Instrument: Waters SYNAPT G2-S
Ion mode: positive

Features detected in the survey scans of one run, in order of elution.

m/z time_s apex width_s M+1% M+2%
317.120 681 1.3e3 133 - -
138.103 681 8.8e2 145 - -
148.087 681 8.2e2 125 - -
716.519 681 7.8e2 33 - -
136.112 681 6.7e2 96 - -
599.499 681 5.5e2 25 - -
152.117 681 4.9e2 32 - -
273.166 685 1.3e3 137 - -
835.610 685 1.0e3 16 - -
816.499 685 7.7e2 28 - -
361.145 685 7.2e2 162 - -
844.539 685 7.0e2 81 - -
644.527 685 6.3e2 16 - -
163.097 685 5.0e2 68 - -
772.542 685 5.0e2 53 - -
243.121 685 4.8e2 88 - -
457.272 685 3.2e2 23 - -
192.137 685 2.9e2 101 - -
829.540 689 1.2e3 78 - -
822.566 689 8.4e2 28 - -
520.351 689 8.2e2 28 - -
752.520 689 5.9e2 28 - -
301.075 689 5.3e2 76 - -
361.142 689 5.2e2 28 - -
701.529 689 4.6e2 23 - -
176.118 689 4.5e2 89 - -
744.558 689 4.3e2 61 - -
774.596 689 3.8e2 56 - -
824.531 689 3.8e2 40 - -
841.669 689 3.5e2 32 - -
421.231 689 2.8e2 45 - -
173.078 694 1.9e3 128 - -
817.490 694 8.0e2 32 - -
109.076 694 7.9e2 88 - -
158.096 694 7.9e2 162 - -
335.124 694 7.0e2 65 - -
365.135 694 6.6e2 33 - -
245.099 694 6.1e2 76 - -
165.113 694 6.0e2 56 - -
233.078 694 5.2e2 101 - -
